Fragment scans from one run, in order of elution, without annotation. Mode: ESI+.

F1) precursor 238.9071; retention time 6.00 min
58.9370	8
73.0481	43
81.0650	7
89.0441	33
91.0741	81
94.9791	10
105.0281	21
109.1491	11
122.9760	9
133.0990	12
163.1330	8
210.9751	9
221.0460	100
221.9591	7

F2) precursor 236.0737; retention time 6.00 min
57.0150	100
57.9980	48
77.0721	14
86.0370	21
87.0900	15
95.1000	16
102.0540	27
113.0841	16
140.9610	53
179.0591	41
180.0820	77
204.1060	23
218.8680	44
219.2010	49

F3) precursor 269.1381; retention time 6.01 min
56.9840	16
59.0340	6
70.9640	9
80.9361	10
89.0741	5
98.9871	100
100.0530	47
108.9790	7
129.0560	6
134.0610	25
138.1020	10
158.0540	20
164.0130	34
226.0621	8

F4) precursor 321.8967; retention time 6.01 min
80.9911	20
90.9341	100
102.0981	47
123.1330	46
143.1181	23
144.9890	14
159.1050	15
164.0410	65
193.1060	28
202.0260	51
216.0140	20
225.8031	48
227.0551	12
259.9030	21

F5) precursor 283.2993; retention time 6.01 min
88.0971	37
142.0470	100

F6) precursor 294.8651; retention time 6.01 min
73.0630	17
81.0171	6
90.9800	100
102.1001	5
123.1040	7
143.0020	4
158.9601	28
202.0870	9
216.1651	4
225.0370	74
227.0330	15

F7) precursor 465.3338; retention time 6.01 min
123.1230	100
166.8561	96
216.0340	37
239.7481	39
250.0590	51
284.3430	37
291.2560	40
291.8521	47
329.9530	59
347.0330	43
360.9390	62
362.1270	38
362.9190	77
404.0231	56

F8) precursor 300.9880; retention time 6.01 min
81.0401	10
86.1021	38
102.1260	20
104.9770	14
123.1290	30
124.0520	15
126.1230	20
143.0380	9
159.0300	13
202.0441	18
214.9411	30
216.0211	50
242.0650	100
259.9500	28

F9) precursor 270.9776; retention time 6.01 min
55.0210	9
57.0060	9
81.0310	17
88.0630	19
99.0810	8
104.8880	70
117.0060	15
130.0760	16
134.9810	100
142.0480	30
202.0280	12
203.0730	17
220.9370	24
242.9560	25

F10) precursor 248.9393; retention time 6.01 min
57.0150	28
58.9700	27
86.0250	38
118.0660	64
119.1120	21
123.1061	22
147.1200	20
160.1460	31
161.0680	100
188.9210	21
190.9321	19
193.1010	84
220.8471	48
231.2210	26

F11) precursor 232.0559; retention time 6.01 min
54.9920	14
56.9941	12
86.0760	14
91.0170	32
100.0591	9
148.0791	9
150.1000	23
174.0990	11
176.0020	12
193.9491	21
202.0240	12
204.0850	100
206.0130	30
229.9951	10

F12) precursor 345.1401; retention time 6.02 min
61.9800	6
84.0690	5
102.0510	100
144.9510	7
184.1470	7
189.1010	5
204.0660	6
205.0790	10
205.8590	8
206.1840	7
210.0420	6
222.0750	15
223.0950	20
246.1301	69

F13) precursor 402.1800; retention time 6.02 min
99.0540	100
100.0440	33
171.1100	21
184.9760	14
221.1380	26
222.1140	23
225.0040	46
226.0650	41
239.0490	24
240.1201	38
296.1250	35
300.0750	13
313.9750	19
335.0871	14

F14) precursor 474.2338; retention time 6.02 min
80.9560	5
90.9500	5
123.0741	29
134.0111	5
158.9730	13
176.0360	6
203.0400	5
216.1301	100
260.0851	54

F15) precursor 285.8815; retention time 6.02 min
80.9410	46
84.9690	67
86.0970	100
90.9501	92
123.1040	65
144.0071	22
144.9900	32
163.0400	29
163.9221	36
213.7961	43
214.1180	53
225.8760	27
244.0541	94
245.2140	22

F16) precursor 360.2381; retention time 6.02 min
81.0280	10
99.0510	22
100.1171	10
101.0470	6
102.1171	100
123.1031	24
128.0431	6
158.9470	26
163.1410	11
164.0101	7
176.1000	13
184.2050	6
216.0771	48
260.0950	24

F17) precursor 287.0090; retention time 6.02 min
69.0010	17
73.0191	9
80.9240	16
82.9120	100
90.9480	43
99.0350	39
111.0370	27
143.0041	11
158.8890	9
166.9541	31
184.9190	12
188.8920	38
215.0050	26
269.1670	9

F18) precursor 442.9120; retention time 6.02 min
73.0000	18
90.9451	46
148.9281	26
158.9790	22
166.9900	21
170.9221	67
221.0451	61
227.1010	8
239.0240	100
284.0830	9
285.1200	12
299.2281	10
307.0670	8
335.7220	12

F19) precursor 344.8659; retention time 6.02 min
80.9810	24
82.9340	21
90.9750	16
102.0870	10
140.9581	7
204.0871	36
208.9951	7
222.0850	100
287.0880	5

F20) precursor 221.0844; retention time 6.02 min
73.0141	12
74.9310	4
91.0051	34
92.1131	5
93.0660	15
94.9451	5
105.1160	4
121.0431	4
148.9431	100
164.0900	4
177.1010	10
205.0980	19

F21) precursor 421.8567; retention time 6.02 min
80.9520	27
90.8710	61
159.0730	15
217.7530	23
218.0810	28
225.9940	20
227.8620	17
258.9351	25
285.9360	28
308.0470	34
325.8580	100
329.7880	15
346.1341	13
354.0291	39

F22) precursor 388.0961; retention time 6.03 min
111.1040	54
123.1210	46
129.0410	100
144.0921	77
147.0851	59
164.0240	65
202.1390	26
227.0940	37
228.0750	24
229.0341	52
247.0871	61
268.0160	51
286.0190	36
319.8830	35

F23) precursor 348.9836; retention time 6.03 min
56.9530	29
80.9311	60
91.0000	65
142.9631	33
144.9781	86
147.1000	100
149.1561	29
185.1590	36
193.0360	30
213.1410	37
220.9840	32
229.1160	27
234.7410	36
280.8980	31

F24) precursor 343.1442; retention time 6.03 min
72.9690	8
80.9461	33
90.9900	23
102.1280	8
105.0170	8
123.1490	18
143.1230	15
145.0690	6
159.0030	5
163.0560	11
202.0621	53
215.9380	7
220.0240	100
326.9590	5

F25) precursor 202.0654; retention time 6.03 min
56.9450	5
61.9921	41
84.0330	8
85.0600	9
99.0590	6
102.0841	100
123.0861	8
145.0741	12

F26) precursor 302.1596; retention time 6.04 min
57.9131	11
61.9640	8
81.0940	8
98.9840	30
102.0390	100
123.0841	40
128.0240	5
144.9630	5
162.0080	9
184.1671	4
202.1071	22
242.9230	5

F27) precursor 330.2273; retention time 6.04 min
57.0481	10
81.0050	15
86.0540	100
90.9900	43
98.9081	9
102.0950	28
123.0501	36
145.0030	14
148.9910	34
168.1041	11
182.1220	7
204.0780	10
223.1710	9
230.0860	14

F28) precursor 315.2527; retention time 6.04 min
81.0260	32
91.0030	20
92.0180	16
102.1090	100
123.0780	49
139.0280	16
143.1061	28
145.0440	19
148.9720	15
193.1151	49
202.1650	43
203.1160	16
226.2140	14
246.1151	37

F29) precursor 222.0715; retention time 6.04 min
58.9310	4
72.9861	25
73.9800	5
75.0491	13
89.0060	6
91.0080	29
92.9760	16
104.9370	4
121.0830	5
148.9780	100
163.0611	4
176.9981	7
205.0811	41
209.0700	13

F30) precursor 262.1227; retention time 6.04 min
56.9361	14
80.8840	10
98.9420	29
157.8620	11
160.0490	13
164.0551	32
200.0541	11
201.9731	100
204.0130	54
218.1921	16
219.0081	12
219.9680	76
222.1460	14
244.1071	38

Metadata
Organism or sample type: Homo sapiens
MS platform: Orbitrap Eclipse
Run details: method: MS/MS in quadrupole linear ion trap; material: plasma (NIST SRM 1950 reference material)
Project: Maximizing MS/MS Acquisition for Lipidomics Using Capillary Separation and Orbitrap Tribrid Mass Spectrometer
